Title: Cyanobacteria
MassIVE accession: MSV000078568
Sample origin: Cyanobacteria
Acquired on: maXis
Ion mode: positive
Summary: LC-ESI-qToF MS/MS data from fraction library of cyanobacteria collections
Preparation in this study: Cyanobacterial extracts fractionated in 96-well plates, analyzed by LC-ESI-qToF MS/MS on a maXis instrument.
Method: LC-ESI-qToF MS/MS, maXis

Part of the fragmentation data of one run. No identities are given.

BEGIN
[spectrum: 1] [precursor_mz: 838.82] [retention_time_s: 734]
(55.50,83),
(158.96,260),
(163.26,91),
(180.41,96),
(218.92,103),
(226.95,999),
(227.95,125),
(294.93,150),
(320.87,89),
(362.93,290),
(368.94,80),
(401.96,76),
(430.92,369),
(455.95,89),
(498.91,204),
(499.91,96),
(566.89,456),
(567.89,89),
(634.89,319),
(636.88,88),
(662.03,74),
(702.87,392),
(702.94,116),
(702.99,91),
(703.87,128),
(704.86,83),
(836.05,89),
(838.84,122)
END

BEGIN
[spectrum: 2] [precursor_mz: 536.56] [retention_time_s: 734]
(75.06,60),
(90.51,59),
(112.14,62),
(129.99,62),
(149.04,70),
(158.15,53),
(200.20,64),
(200.96,62),
(226.95,164),
(250.26,65),
(262.25,85),
(264.94,70),
(267.28,59),
(270.33,62),
(280.26,66),
(282.31,103),
(284.30,207),
(296.34,62),
(310.30,53),
(362.93,55),
(457.90,60),
(494.52,57),
(499.31,55),
(518.49,87),
(519.49,85),
(534.49,82),
(534.57,77),
(536.58,999)
END

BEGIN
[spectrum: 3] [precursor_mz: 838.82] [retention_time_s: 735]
(47.24,42),
(158.96,149),
(175.13,41),
(204.27,36),
(226.15,43),
(226.95,999),
(227.95,42),
(228.95,48),
(229.00,36),
(292.20,37),
(294.94,56),
(295.95,50),
(362.92,193),
(388.84,36),
(430.91,187),
(431.91,47),
(498.89,76),
(566.89,281),
(567.90,71),
(585.44,83),
(634.87,74),
(702.86,245),
(703.86,43),
(704.88,45),
(770.86,74),
(771.85,45),
(790.48,41),
(838.84,53)
END

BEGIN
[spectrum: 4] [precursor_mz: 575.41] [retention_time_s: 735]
(174.65,63),
(226.96,77),
(233.13,93),
(239.06,68),
(243.05,79),
(297.11,83),
(302.85,70),
(352.84,74),
(399.04,63),
(439.16,74),
(443.89,72),
(459.74,86),
(463.30,133),
(492.54,92),
(507.11,81),
(529.46,66),
(572.48,81),
(572.58,49),
(573.39,246),
(573.51,74),
(573.57,93),
(575.43,999),
(575.51,47),
(575.58,106)
END

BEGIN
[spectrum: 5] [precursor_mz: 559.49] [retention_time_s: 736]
(216.93,106),
(222.90,91),
(222.97,111),
(226.94,252),
(264.20,91),
(288.87,91),
(305.27,96),
(306.94,116),
(330.84,121),
(336.92,91),
(352.90,118),
(354.89,123),
(355.91,101),
(420.77,98),
(422.87,101),
(488.88,93),
(504.81,118),
(517.48,96),
(526.79,113),
(553.20,88),
(556.45,101),
(556.55,96),
(557.31,108),
(557.43,123),
(557.59,111),
(559.38,511),
(559.51,999),
(559.67,88)
END

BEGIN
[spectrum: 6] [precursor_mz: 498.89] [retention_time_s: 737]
(56.88,27),
(61.02,30),
(97.56,31),
(98.98,28),
(113.53,26),
(158.96,185),
(160.97,55),
(161.24,33),
(166.51,29),
(226.78,29),
(226.95,999),
(227.96,51),
(228.96,56),
(293.97,26),
(294.94,89),
(362.93,122),
(363.92,54),
(411.59,34),
(430.91,42),
(455.30,29),
(456.38,26),
(458.34,26),
(495.34,27),
(495.57,96),
(495.83,34),
(496.31,34),
(496.57,92),
(496.80,33)
END

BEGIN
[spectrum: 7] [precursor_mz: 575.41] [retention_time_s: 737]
(140.96,46),
(192.19,55),
(227.96,64),
(242.94,59),
(314.33,46),
(319.16,73),
(340.94,57),
(352.19,58),
(370.00,55),
(371.17,45),
(375.92,66),
(393.17,53),
(407.17,51),
(461.34,48),
(463.30,190),
(465.32,58),
(476.92,62),
(488.26,48),
(531.41,51),
(531.53,51),
(536.57,48),
(558.30,76),
(572.52,90),
(572.59,54),
(573.41,87),
(573.52,48),
(575.43,999),
(575.50,69)
END

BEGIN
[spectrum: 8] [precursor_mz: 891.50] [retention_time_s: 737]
(158.97,114),
(186.12,98),
(226.95,253),
(250.11,90),
(534.26,96),
(575.26,232),
(576.25,154),
(577.27,101),
(594.28,77),
(609.26,75),
(609.38,90),
(610.25,83),
(632.37,114),
(634.31,82),
(635.28,90),
(637.28,75),
(653.20,93),
(653.30,99),
(809.53,91),
(823.55,109),
(828.56,90),
(829.55,85),
(887.56,711),
(887.65,384),
(888.57,999),
(888.65,426),
(889.58,259),
(889.67,171)
END

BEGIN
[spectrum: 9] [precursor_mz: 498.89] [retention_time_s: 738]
(79.34,37),
(105.98,36),
(134.94,38),
(148.75,38),
(158.97,140),
(182.90,33),
(225.85,35),
(226.95,999),
(228.96,39),
(243.05,33),
(243.28,34),
(254.29,36),
(292.95,36),
(294.78,39),
(294.93,78),
(295.94,58),
(362.93,255),
(363.93,41),
(364.90,33),
(367.09,35),
(430.43,35),
(430.91,55),
(433.21,33),
(460.29,33),
(494.59,36),
(495.57,98),
(496.29,40),
(496.57,96)
END

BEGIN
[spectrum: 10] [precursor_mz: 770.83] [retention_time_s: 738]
(158.96,261),
(179.62,57),
(226.95,999),
(227.96,90),
(286.08,56),
(294.95,92),
(338.95,61),
(362.93,213),
(389.40,60),
(429.84,62),
(430.92,229),
(431.92,83),
(474.87,89),
(498.90,182),
(499.90,110),
(510.39,67),
(524.90,60),
(566.88,122),
(567.87,72),
(568.90,56),
(598.55,58),
(634.87,215),
(634.95,89),
(699.66,60),
(702.86,85),
(705.51,65),
(767.50,57),
(770.86,57)
END

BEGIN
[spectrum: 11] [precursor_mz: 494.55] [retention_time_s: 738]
(90.97,41),
(146.13,64),
(148.53,47),
(158.96,129),
(226.95,342),
(242.25,76),
(268.68,41),
(270.28,66),
(270.32,87),
(285.30,53),
(294.94,45),
(325.32,47),
(362.93,119),
(380.43,49),
(382.42,42),
(383.88,48),
(385.23,45),
(412.90,61),
(427.14,43),
(430.91,44),
(447.75,45),
(489.82,44),
(492.39,66),
(492.52,47),
(492.57,51),
(494.44,43),
(494.56,999),
(494.91,54)
END

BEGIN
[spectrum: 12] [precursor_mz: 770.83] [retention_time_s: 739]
(156.99,110),
(158.96,357),
(182.19,89),
(226.95,999),
(227.96,89),
(228.96,89),
(249.11,91),
(353.16,93),
(353.92,104),
(354.24,91),
(362.93,415),
(396.92,89),
(430.91,478),
(432.91,106),
(439.20,95),
(488.85,89),
(490.89,87),
(498.85,87),
(498.91,417),
(499.91,139),
(566.89,332),
(632.75,96),
(634.88,442),
(635.88,141),
(702.85,127),
(768.74,108),
(770.60,137),
(770.87,135)
END

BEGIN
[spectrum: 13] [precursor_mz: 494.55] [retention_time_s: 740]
(82.21,72),
(158.96,119),
(178.01,65),
(206.14,57),
(226.95,328),
(232.64,69),
(242.29,59),
(252.89,65),
(266.80,61),
(271.33,57),
(284.30,82),
(306.60,68),
(316.80,65),
(326.89,57),
(337.91,69),
(357.25,59),
(362.93,119),
(373.20,54),
(382.29,64),
(382.73,62),
(425.15,75),
(430.93,55),
(436.48,55),
(459.20,93),
(494.42,97),
(494.46,57),
(494.56,999),
(494.85,57)
END

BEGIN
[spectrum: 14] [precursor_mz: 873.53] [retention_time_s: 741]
(82.74,94),
(112.06,96),
(158.96,231),
(163.59,96),
(226.95,999),
(294.94,120),
(362.93,209),
(430.92,554),
(441.18,94),
(498.89,155),
(499.91,102),
(504.94,106),
(535.23,265),
(536.22,175),
(537.23,124),
(566.79,106),
(566.89,387),
(567.87,126),
(567.91,100),
(584.41,94),
(595.25,307),
(634.88,201),
(694.79,106),
(700.97,112),
(702.88,116),
(745.32,102),
(847.93,98),
(873.56,700)
END

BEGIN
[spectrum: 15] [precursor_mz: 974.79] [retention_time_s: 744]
(140.07,116),
(158.96,387),
(162.96,109),
(223.09,107),
(226.95,999),
(227.95,164),
(261.14,101),
(309.93,105),
(313.04,116),
(362.93,463),
(430.92,326),
(441.31,101),
(498.90,151),
(499.89,101),
(519.36,227),
(566.89,208),
(603.48,103),
(606.50,103),
(634.86,234),
(702.86,258),
(726.97,114),
(770.86,197),
(838.85,258),
(839.86,166),
(906.65,105),
(970.64,109),
(970.75,203),
(971.70,138)
END

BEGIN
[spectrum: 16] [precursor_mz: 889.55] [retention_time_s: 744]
(189.02,69),
(226.95,265),
(347.27,74),
(362.93,92),
(515.24,154),
(547.27,79),
(548.26,87),
(549.25,70),
(559.26,78),
(560.26,67),
(566.87,87),
(575.27,136),
(576.27,128),
(609.27,120),
(730.55,92),
(775.56,87),
(776.53,92),
(809.55,81),
(826.53,90),
(827.55,70),
(828.53,69),
(874.37,70),
(885.54,206),
(886.55,237),
(887.57,999),
(887.65,209),
(889.57,320),
(889.66,95)
END

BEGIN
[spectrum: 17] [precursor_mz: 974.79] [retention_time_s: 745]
(52.64,139),
(158.97,199),
(226.95,999),
(294.94,354),
(295.93,99),
(362.93,513),
(407.28,119),
(430.92,270),
(430.97,135),
(438.51,95),
(455.85,124),
(498.90,164),
(519.37,139),
(520.38,95),
(702.67,108),
(702.86,232),
(703.86,97),
(770.84,164),
(771.85,102),
(834.78,117),
(838.84,303),
(839.84,148),
(906.83,248),
(910.90,108),
(971.51,157),
(972.77,117),
(974.70,153),
(974.79,108)
END

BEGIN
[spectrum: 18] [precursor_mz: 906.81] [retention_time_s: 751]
(158.96,192),
(226.94,999),
(227.95,94),
(228.95,112),
(294.93,163),
(362.92,354),
(430.90,211),
(498.89,412),
(515.23,84),
(519.22,99),
(520.22,97),
(547.24,81),
(566.87,126),
(566.94,103),
(575.24,151),
(576.26,186),
(591.25,134),
(634.86,261),
(635.85,89),
(661.28,299),
(662.29,190),
(702.83,164),
(702.85,96),
(702.92,87),
(770.84,215),
(903.54,241),
(904.54,282),
(906.55,91)
END
